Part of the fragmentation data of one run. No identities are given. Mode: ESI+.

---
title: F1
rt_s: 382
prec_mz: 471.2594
mz_values: [93.0712, 133.1012, 149.0583, 163.0759, 227.1355, 233.0823, 243.1388, 261.1100, 262.1074, 271.1318, 351.1285, 369.1414, 371.2106, 387.1541, 405.1646, 406.1719, 407.1624, 423.1743, 469.1825, 469.2958, 471.2592]
intensity_values: [4, 6, 13, 8, 4, 5, 5, 4, 5, 4, 20, 24, 5, 18, 100, 10, 4, 75, 15, 9, 93]

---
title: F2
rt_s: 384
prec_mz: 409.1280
mz_values: [91.0544, 109.0995, 147.1156, 149.0620, 151.0637, 157.1030, 160.9904, 179.0098, 293.1722, 309.1569, 351.1325, 369.1366, 387.1515, 405.1592, 407.1445, 407.2452, 409.1271]
intensity_values: [3, 5, 3, 3, 3, 4, 3, 3, 3, 3, 5, 4, 5, 19, 8, 3, 100]

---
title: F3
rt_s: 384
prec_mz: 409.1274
mz_values: [71.0509, 105.0329, 149.0606, 161.1331, 227.0569, 311.1839, 329.1998, 351.1322, 365.1372, 369.1402, 387.1576, 405.1627, 407.1526, 407.2709, 409.1258]
intensity_values: [4, 11, 9, 5, 5, 4, 6, 10, 7, 5, 5, 25, 9, 9, 100]

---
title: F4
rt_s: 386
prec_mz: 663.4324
mz_values: [337.1059, 338.1091, 351.1216, 352.1250, 663.4327]
intensity_values: [54, 10, 77, 13, 100]

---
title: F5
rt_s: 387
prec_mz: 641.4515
mz_values: [89.0583, 98.9751, 101.0598, 102.0659, 133.0848, 149.0621, 151.1133, 157.1018, 175.1124, 177.1135, 195.1175, 205.1350, 278.0817, 293.1307, 314.1358, 323.1403, 331.1884, 335.2244, 337.1047, 338.1055, 344.1472, 351.1293, 357.1495, 404.1691, 441.3343, 443.1894, 458.3547, 639.3621]
intensity_values: [9, 6, 100, 7, 8, 5, 6, 5, 4, 13, 4, 6, 5, 7, 6, 6, 29, 6, 51, 9, 12, 5, 7, 6, 6, 4, 4, 13]

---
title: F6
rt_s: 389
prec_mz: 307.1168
mz_values: [79.0571, 93.0671, 105.0333, 105.0669, 107.0871, 109.1038, 123.0429, 123.1194, 128.9870, 149.0575, 163.0763, 165.0911, 166.0919, 179.1073, 180.1100, 192.1377, 193.1225, 228.1482, 245.1913, 260.2036, 262.2379, 288.1941]
intensity_values: [4, 4, 41, 4, 6, 7, 9, 7, 4, 9, 16, 100, 6, 24, 9, 5, 7, 5, 5, 23, 6, 22]

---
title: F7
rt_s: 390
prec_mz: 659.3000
mz_values: [133.0858, 289.1170, 337.1068, 338.1086, 345.1818, 346.1850, 347.1875]
intensity_values: [4, 8, 31, 6, 100, 12, 4]

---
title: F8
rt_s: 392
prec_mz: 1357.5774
mz_values: [169.1006, 337.1083, 495.3027, 496.2934, 555.3206, 616.3508, 735.4001, 1177.5107, 1178.5121, 1178.5433, 1237.5312, 1238.5465, 1239.5161, 1297.5533, 1298.5591, 1299.5569, 1300.5592, 1301.5859, 1357.5758]
intensity_values: [1, 1, 1, 1, 1, 1, 1, 1, 1, 1, 3, 2, 1, 13, 11, 4, 1, 1, 100]

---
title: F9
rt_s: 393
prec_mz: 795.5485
mz_values: [337.1061, 795.5482]
intensity_values: [1, 100]

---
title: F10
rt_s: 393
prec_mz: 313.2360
mz_values: [105.0336, 149.0598, 150.0633, 265.1596, 313.2354]
intensity_values: [43, 100, 6, 4, 25]

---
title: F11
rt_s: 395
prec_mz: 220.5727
mz_values: [77.0386, 81.0340, 105.0341, 106.0369, 117.0008, 147.9853, 160.9916, 161.9919, 165.9927, 179.0013, 180.0047, 184.0039, 197.0122, 198.0157, 201.0057, 202.0155, 212.9827, 215.0224, 216.0257]
intensity_values: [8, 4, 100, 7, 5, 9, 72, 6, 11, 64, 5, 18, 78, 4, 5, 10, 4, 58, 6]

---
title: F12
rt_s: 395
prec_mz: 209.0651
mz_values: [77.0409, 93.0019, 95.0516, 105.0335, 106.0371, 117.0011, 147.9827, 149.0600, 160.9910, 165.9935, 179.0011, 180.0042, 184.0047, 197.0113, 198.0176, 202.0155]
intensity_values: [4, 5, 6, 100, 16, 10, 10, 12, 64, 15, 47, 4, 9, 46, 4, 9]

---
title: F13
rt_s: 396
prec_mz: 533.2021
mz_values: [105.0339, 106.0370, 160.9912, 163.0753, 164.0785, 179.0016, 197.0117, 215.0228, 359.0814, 362.1278, 363.1298, 399.1125, 503.1400, 504.1429, 505.1444, 521.1496]
intensity_values: [99, 7, 8, 75, 8, 8, 8, 9, 5, 53, 6, 9, 100, 29, 5, 10]

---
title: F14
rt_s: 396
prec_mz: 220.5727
mz_values: [77.0399, 95.0480, 105.0342, 106.0380, 117.0030, 147.9834, 160.9908, 161.9933, 164.9895, 165.9931, 179.0014, 180.0053, 184.0046, 197.0127, 198.0156, 202.0161, 212.9826, 215.0229, 216.0256]
intensity_values: [16, 9, 100, 8, 6, 17, 79, 5, 4, 14, 79, 7, 15, 100, 11, 7, 4, 87, 7]

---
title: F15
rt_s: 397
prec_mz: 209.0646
mz_values: [77.0404, 95.0516, 105.0341, 106.0386, 116.9999, 147.9837, 149.0585, 160.9910, 161.9900, 165.9951, 179.0019, 184.0037, 197.0108]
intensity_values: [5, 5, 100, 9, 6, 19, 31, 30, 5, 19, 52, 11, 44]

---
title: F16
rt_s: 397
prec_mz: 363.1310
mz_values: [105.0339, 106.0372, 160.9916, 163.0755, 164.0790, 179.0023, 197.0122, 215.0234]
intensity_values: [100, 13, 14, 42, 11, 13, 16, 16]

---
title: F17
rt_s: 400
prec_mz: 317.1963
mz_values: [105.0336, 106.0379, 111.0439, 113.0599, 149.0597, 150.0620, 155.0703]
intensity_values: [43, 4, 6, 5, 100, 8, 41]

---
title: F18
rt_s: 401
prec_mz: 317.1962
mz_values: [105.0337, 106.0366, 149.0597, 150.0626, 155.0704]
intensity_values: [44, 4, 100, 10, 21]

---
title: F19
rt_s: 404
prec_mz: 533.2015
mz_values: [105.0336, 106.0372, 149.0594, 160.9908, 163.0753, 164.0786, 179.0015, 197.0123, 215.0226, 301.1089, 362.1275, 363.1303, 381.1013, 382.1053, 399.1122, 400.1160, 503.1385, 504.1419, 505.1440, 521.1492, 522.1526]
intensity_values: [89, 7, 5, 8, 100, 12, 8, 9, 9, 23, 57, 7, 25, 6, 40, 10, 84, 26, 6, 25, 8]

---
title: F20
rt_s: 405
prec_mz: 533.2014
mz_values: [105.0336, 106.0371, 149.0596, 160.9907, 163.0751, 164.0785, 179.0016, 197.0121, 215.0226, 301.1086, 362.1273, 363.1300, 381.1018, 382.1046, 399.1119, 400.1159, 503.1385, 504.1418, 505.1437, 521.1486, 522.1522]
intensity_values: [88, 7, 6, 8, 100, 12, 10, 9, 9, 21, 45, 6, 25, 6, 43, 9, 78, 23, 5, 22, 7]

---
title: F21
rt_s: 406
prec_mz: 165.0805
mz_values: [77.0393, 95.0496, 105.0338, 106.0370]
intensity_values: [26, 10, 100, 14]

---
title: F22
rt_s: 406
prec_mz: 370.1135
mz_values: [105.0338, 106.0366, 163.0751, 164.0785]
intensity_values: [100, 8, 39, 6]

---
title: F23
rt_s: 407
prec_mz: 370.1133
mz_values: [105.0337, 106.0370, 163.0746, 164.0786, 253.0143]
intensity_values: [100, 6, 45, 6, 4]

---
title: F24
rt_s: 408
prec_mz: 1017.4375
mz_values: [553.2499, 675.2889, 676.2916, 677.2917, 693.3012]
intensity_values: [5, 100, 38, 13, 6]

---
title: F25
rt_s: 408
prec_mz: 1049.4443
mz_values: [603.2675, 707.2935, 708.2972, 709.2981, 725.3031, 726.3079]
intensity_values: [6, 100, 42, 14, 23, 10]

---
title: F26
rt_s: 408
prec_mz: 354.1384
mz_values: [105.0336, 106.0377, 163.0748, 164.0762, 181.0364, 303.0695]
intensity_values: [100, 11, 48, 4, 4, 5]

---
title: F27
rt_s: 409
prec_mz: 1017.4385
mz_values: [553.2526, 675.2884, 676.2919, 677.2897, 693.3010]
intensity_values: [4, 100, 36, 13, 6]

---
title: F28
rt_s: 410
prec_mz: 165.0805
mz_values: [77.0392, 95.0494, 105.0336, 106.0369]
intensity_values: [30, 10, 100, 14]

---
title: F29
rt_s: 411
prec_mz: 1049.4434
mz_values: [365.1359, 585.2576, 707.2930, 708.2966, 709.2969, 725.3028, 726.3057]
intensity_values: [6, 5, 100, 42, 14, 13, 5]

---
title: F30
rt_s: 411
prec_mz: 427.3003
mz_values: [89.0594, 95.0854, 105.0336, 117.0895, 147.1175, 149.0592, 153.0863, 157.0998, 160.9882, 163.0753, 165.0909, 171.1162, 179.0005, 179.0712, 191.1030, 197.0103, 197.0829, 215.0226, 305.0734, 323.0783, 355.2111, 365.1343, 381.0992, 383.1555, 389.2483, 399.1051, 401.1693, 427.3031]
intensity_values: [2, 2, 14, 2, 1, 3, 1, 1, 3, 12, 2, 2, 10, 1, 2, 8, 2, 5, 2, 2, 1, 2, 3, 1, 3, 3, 2, 100]

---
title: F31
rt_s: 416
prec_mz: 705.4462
mz_values: [89.0609, 133.0873, 177.1137, 247.2076, 291.2349, 365.1397, 366.1430, 702.4221]
intensity_values: [5, 11, 5, 6, 5, 100, 19, 5]

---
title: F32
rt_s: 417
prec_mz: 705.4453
mz_values: [89.0618, 121.0669, 124.0828, 133.0882, 144.0793, 147.0832, 165.0937, 177.1152, 247.2095, 291.2371, 365.1430, 366.1463, 702.4274, 702.9296, 703.4314, 705.4365]
intensity_values: [5, 3, 2, 10, 2, 2, 2, 5, 5, 4, 43, 8, 5, 4, 2, 100]

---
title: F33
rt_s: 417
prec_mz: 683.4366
mz_values: [87.0467, 89.0619, 102.0700, 121.0673, 124.0827, 133.0882, 144.0794, 146.0958, 147.0827, 149.0982, 155.1014, 165.0939, 166.0932, 177.1153, 188.1061, 221.1415, 247.2098, 248.2134, 291.2362, 341.2726, 365.1429, 366.1471, 407.2116, 451.2388, 495.2676, 680.4134, 680.9155, 681.4182]
intensity_values: [10, 51, 17, 33, 19, 100, 15, 11, 15, 9, 13, 23, 15, 44, 9, 11, 44, 12, 36, 15, 13, 12, 13, 16, 12, 58, 44, 26]

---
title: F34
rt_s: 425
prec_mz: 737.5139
mz_values: [89.0620, 121.0665, 133.0882, 177.1135, 261.2260, 291.2349, 379.1584, 385.1849, 734.4536, 734.9555, 735.4583, 735.9587, 737.5138]
intensity_values: [2, 1, 3, 2, 1, 1, 2, 1, 21, 18, 8, 4, 100]

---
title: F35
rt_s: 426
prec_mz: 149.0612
mz_values: [77.0399, 95.0489, 105.0352, 106.0375, 149.0606]
intensity_values: [23, 9, 100, 4, 16]

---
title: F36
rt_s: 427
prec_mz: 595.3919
mz_values: [89.0616, 121.0674, 133.0898, 144.0799, 149.0628, 163.0774, 177.1155, 509.2851, 592.3640, 592.8652, 593.3759, 595.3947]
intensity_values: [2, 1, 3, 1, 1, 1, 1, 1, 1, 1, 1, 100]

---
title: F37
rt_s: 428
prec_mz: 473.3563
mz_values: [85.1040, 89.0615, 133.0890, 473.3570]
intensity_values: [1, 1, 1, 100]

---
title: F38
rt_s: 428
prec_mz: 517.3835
mz_values: [89.0619, 121.0684, 133.0887, 177.1164, 227.1321, 515.3698, 517.3845]
intensity_values: [1, 1, 2, 1, 1, 1, 100]

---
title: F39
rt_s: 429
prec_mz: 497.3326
mz_values: [85.1038, 89.0629, 90.0653, 102.0699, 124.0839, 131.0739, 133.0885, 134.0900, 144.0794, 166.0903, 177.1150, 221.1416, 233.0753, 251.0851, 277.1016, 333.1968, 379.1717, 397.1827, 415.1890, 419.2351, 433.2081, 451.2198, 472.3062, 494.3249, 494.8229, 495.3281, 497.3318]
intensity_values: [2, 9, 1, 1, 1, 1, 9, 1, 1, 1, 3, 1, 1, 1, 1, 1, 1, 1, 1, 1, 3, 1, 1, 8, 10, 3, 100]

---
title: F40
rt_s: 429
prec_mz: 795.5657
mz_values: [133.0900, 793.5493, 795.5662]
intensity_values: [1, 1, 100]

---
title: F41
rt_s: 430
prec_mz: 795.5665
mz_values: [133.0887, 795.5663]
intensity_values: [1, 100]

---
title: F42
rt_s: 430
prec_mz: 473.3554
mz_values: [85.1034, 89.0621, 102.0708, 133.0897, 177.1168, 221.0500, 277.1044, 450.2939, 471.3409, 473.3569]
intensity_values: [1, 2, 1, 3, 1, 1, 1, 1, 1, 100]

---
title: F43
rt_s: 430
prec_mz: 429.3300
mz_values: [71.0883, 89.0615, 102.0723, 133.0892, 147.1214, 149.1349, 157.1060, 159.1204, 175.1157, 177.1167, 189.0475, 233.0769, 251.0815, 277.1008, 393.3629, 406.2689, 411.3404, 429.3298]
intensity_values: [1, 2, 1, 2, 1, 1, 1, 1, 1, 1, 1, 1, 1, 1, 1, 1, 1, 100]

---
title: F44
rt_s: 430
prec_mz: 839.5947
mz_values: [839.5943]
intensity_values: [100]

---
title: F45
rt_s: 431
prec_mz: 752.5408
mz_values: [751.5376, 752.5411]
intensity_values: [100, 41]

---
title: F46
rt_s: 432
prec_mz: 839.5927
mz_values: [133.0886, 839.5925]
intensity_values: [1, 100]

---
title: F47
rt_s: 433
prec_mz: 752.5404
mz_values: [751.5368, 752.5399]
intensity_values: [100, 39]

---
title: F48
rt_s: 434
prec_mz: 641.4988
mz_values: [71.0891, 85.1038, 89.0620, 90.0666, 99.1190, 113.1363, 117.0934, 127.1512, 133.0887, 134.0921, 163.0783, 177.1152, 178.1196, 221.1422, 227.2415, 425.3525, 443.3617, 444.3661, 639.4230]
intensity_values: [4, 12, 60, 4, 6, 6, 9, 6, 100, 5, 5, 43, 5, 7, 4, 5, 16, 6, 66]

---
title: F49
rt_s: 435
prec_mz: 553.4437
mz_values: [71.0876, 85.1036, 89.0620, 90.0653, 99.1198, 111.1186, 113.1357, 117.0928, 133.0883, 134.0918, 177.1157, 221.1437, 371.2347, 551.3687]
intensity_values: [7, 17, 68, 4, 5, 5, 5, 4, 100, 8, 44, 6, 9, 67]

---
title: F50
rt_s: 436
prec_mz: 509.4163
mz_values: [71.0880, 85.1036, 89.0623, 99.1191, 111.1192, 127.1503, 133.0889, 134.0921, 177.1156, 283.1817, 327.2096, 507.3403]
intensity_values: [12, 21, 72, 5, 7, 5, 100, 10, 34, 4, 7, 90]

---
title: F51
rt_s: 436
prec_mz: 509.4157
mz_values: [71.0878, 85.1033, 87.0465, 89.0621, 90.0653, 99.1175, 113.1362, 117.0935, 133.0884, 134.0925, 177.1153, 178.1187, 221.1437, 283.1814, 327.2074, 507.3406]
intensity_values: [16, 21, 5, 84, 5, 4, 6, 5, 100, 9, 33, 4, 5, 5, 7, 76]

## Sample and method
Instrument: maXis
Study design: Test of swab sampling for the International Space Station project. Swabs were loaded at different dose levels and compared with transfer controls, plate blanks and pooled QC samples.
Material: swab
Dose: high
Project: International Space Station Swab Testing - Maxis
Accession: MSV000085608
